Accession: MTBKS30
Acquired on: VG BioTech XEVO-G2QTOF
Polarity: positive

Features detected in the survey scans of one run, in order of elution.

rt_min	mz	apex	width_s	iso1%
0.43	145.929	3.9e2	2	-
0.44	118.942	5.1e2	1	-
0.44	186.955	9.3e2	2	-
0.45	184.984	3.7e2	2	-
0.45	113.963	6.8e2	5	14
0.46	159.967	5.2e2	5	-
0.46	145.931	3.7e2	2	-
0.47	186.957	9.2e2	5	-
0.47	182.985	8.2e2	4	-
0.47	143.959	5.2e2	4	-
0.48	117.934	3.7e2	3	-
0.49	186.953	7.0e2	1	13
0.50	163.941	4.5e2	4	-
0.51	156.966	3.3e2	1	-
0.52	159.967	5.2e2	5	-
0.52	117.933	3.8e2	1	-
0.52	117.936	3.7e2	2	-
0.56	118.942	4.7e2	3	-
0.60	159.964	4.0e2	1	-
0.60	159.969	4.2e2	3	-
0.60	118.942	5.0e2	1	-
0.61	145.930	3.7e2	4	-
0.61	158.002	3.6e2	3	-
0.61	97.968	3.2e2	2	-
0.61	113.966	4.6e2	1	-
0.62	143.959	4.5e2	5	-
0.63	159.965	3.9e2	1	-
0.64	107.952	3.7e2	1	-
0.65	163.940	4.9e2	9	-
0.65	159.964	3.5e2	1	-
0.66	158.001	3.3e2	2	-
0.67	159.967	4.3e2	2	-
0.67	145.931	3.6e2	1	-
0.68	158.005	3.4e2	1	-
0.69	163.940	4.3e2	0	-
0.71	232.922	3.4e2	2	-
0.71	255.939	3.9e2	2	-
0.71	219.981	3.6e2	1	-
0.72	641.899	7.0e2	0	-
0.72	113.007	3.2e2	1	-
0.72	452.897	4.0e2	1	-
0.72	499.897	3.3e2	1	-
0.73	452.908	8.6e2	1	32
0.73	287.961	5.4e2	1	-
0.73	272.937	3.5e2	1	-
0.73	288.956	8.3e2	3	-
0.73	582.887	6.9e2	1	-
0.73	415.871	5.3e2	1	-
0.73	414.924	4.4e2	1	-
0.73	500.907	3.7e2	1	-
0.73	752.869	3.4e2	1	-
0.73	614.894	7.5e2	1	-
0.73	414.877	4.0e2	2	-
0.73	423.949	6.2e2	1	-
0.73	471.910	4.3e2	1	-
0.73	698.376	3.2e2	2	-
0.74	271.948	8.8e2	4	-
0.74	356.939	4.5e2	2	-
0.74	123.040	4.0e2	4	-
0.74	684.873	3.9e2	1	-
0.74	869.849	6.5e2	1	-
0.74	315.955	5.0e2	2	-
0.74	266.015	4.2e2	1	-
0.74	94.547	3.7e2	1	-
0.74	74.530	3.3e2	4	-
0.74	356.931	9.1e2	3	-
0.74	297.944	8.1e2	3	-
0.74	470.916	6.4e2	2	-
0.74	113.008	6.3e2	1	-
0.74	696.880	4.5e2	1	-
0.74	926.832	3.8e2	1	89
0.74	755.358	3.6e2	2	-
0.74	298.940	8.6e2	2	-
0.74	755.864	7.7e2	2	72
0.74	413.916	7.7e2	1	-
0.74	470.911	7.4e2	1	-
0.74	240.952	6.2e2	3	-
0.74	753.877	4.6e2	1	-
0.74	299.942	3.8e2	1	-
0.74	556.902	3.7e2	1	-
0.74	68.976	3.5e2	2	-
0.74	83.014	3.3e2	1	-
0.74	357.929	3.3e2	2	-
0.74	798.360	3.2e2	1	-
0.74	451.906	7.5e2	2	-
0.74	585.886	5.3e2	1	-
0.74	925.841	4.1e2	1	-
0.74	856.842	3.9e2	2	-
0.74	969.824	3.8e2	2	-
0.74	811.850	3.8e2	3	-
0.74	272.950	3.6e2	2	-
0.74	415.863	3.5e2	1	-
0.74	221.984	3.5e2	1	-
0.75	754.862	8.6e2	2	-
0.75	614.885	7.4e2	2	44
0.75	468.911	7.4e2	2	-
0.75	868.837	6.5e2	1	79
0.75	841.851	4.2e2	3	-
0.75	355.935	6.9e2	2	-
0.75	106.004	6.7e2	4	-
0.75	263.935	4.6e2	1	-
0.75	140.962	4.1e2	4	-
0.75	242.950	3.6e2	3	-
0.75	684.377	3.3e2	2	-
0.75	451.901	9.0e2	3	-
0.75	586.890	6.5e2	3	-
0.75	425.950	5.2e2	1	-
0.75	500.904	5.0e2	1	-
0.75	149.953	4.1e2	4	-
0.75	897.843	4.0e2	2	-
0.75	811.356	3.6e2	3	-
0.75	288.958	8.9e2	3	-
0.75	497.912	8.9e2	2	-
0.75	228.968	8.0e2	4	-
0.75	725.876	5.2e2	1	-
0.75	753.865	4.9e2	3	54
0.75	454.900	4.1e2	2	-
0.75	538.898	3.4e2	1	-
0.75	468.918	6.8e2	1	-
0.75	697.874	6.2e2	3	-
0.75	240.957	5.9e2	1	-
0.75	536.887	4.1e2	2	-
0.75	414.869	3.7e2	2	-
0.75	400.940	3.3e2	1	-
0.75	336.924	3.3e2	2	-
0.75	426.951	3.2e2	1	-
0.76	453.905	8.1e2	1	-
0.76	107.000	8.1e2	4	-
0.76	499.909	7.1e2	3	-
0.76	726.867	5.9e2	2	-
0.76	699.864	4.6e2	1	49
0.76	812.847	4.5e2	1	-
0.76	83.038	4.2e2	2	-
0.76	267.014	4.2e2	1	-
0.76	812.350	3.9e2	1	113
0.76	149.950	3.5e2	1	-
0.76	984.326	3.4e2	1	90
0.76	158.012	7.5e2	3	-
0.76	287.960	7.3e2	3	-
0.76	870.836	7.0e2	0	-
0.76	160.993	5.7e2	1	-
0.76	337.969	4.8e2	2	-
0.76	784.870	4.7e2	1	-
0.76	240.917	4.1e2	3	-
0.76	753.853	4.0e2	3	-
0.76	912.331	3.9e2	1	85
0.76	309.970	3.5e2	1	-
0.76	867.830	3.3e2	1	-
0.76	298.943	8.2e2	3	-
0.76	614.889	7.5e2	2	48
0.76	413.871	7.4e2	2	-
0.76	198.941	4.5e2	1	-
0.76	554.906	3.2e2	1	-
0.76	854.348	5.5e2	1	-
0.76	527.889	5.0e2	1	-
0.76	527.912	4.9e2	1	-
0.76	94.545	3.8e2	3	-
0.76	172.978	3.6e2	1	-
0.76	698.870	7.1e2	2	-
0.76	355.931	7.0e2	1	-
0.76	316.951	6.4e2	3	-
0.76	528.900	6.1e2	1	46
0.76	425.956	5.2e2	1	-
0.76	266.014	5.0e2	1	-
0.76	871.836	4.5e2	0	57
0.76	867.845	4.4e2	3	-
0.76	265.931	3.5e2	2	-
0.76	585.893	8.7e2	2	-
0.76	698.880	6.5e2	2	-
0.76	414.920	5.9e2	2	-
0.76	582.908	5.7e2	1	-
0.76	926.832	4.6e2	1	91
0.76	727.870	4.4e2	2	-
0.77	868.851	6.4e2	1	-
0.77	854.853	6.0e2	1	-
0.77	415.871	4.0e2	1	-
0.77	74.032	3.4e2	4	-
0.77	358.930	3.2e2	3	-
0.77	468.912	6.7e2	1	-
0.77	755.869	5.8e2	1	-
0.77	756.853	5.7e2	2	-
0.77	840.853	5.1e2	0	-
0.77	726.874	4.6e2	1	-
0.77	537.890	4.0e2	3	-
0.77	842.835	3.9e2	1	-
0.77	583.396	3.6e2	1	-
0.77	969.813	3.2e2	1	-
0.77	100.024	5.5e2	3	-
0.77	870.844	5.3e2	1	-
0.77	70.978	5.1e2	0	-
0.77	413.862	4.5e2	1	-
0.77	267.014	4.5e2	1	-
0.77	868.336	4.4e2	1	117
0.77	469.920	3.9e2	1	-
0.77	536.889	3.9e2	1	-
0.77	798.869	3.3e2	1	-
0.77	842.864	3.2e2	1	-
0.77	229.968	3.2e2	3	-
0.77	584.883	8.2e2	1	52
0.77	157.014	7.7e2	4	-
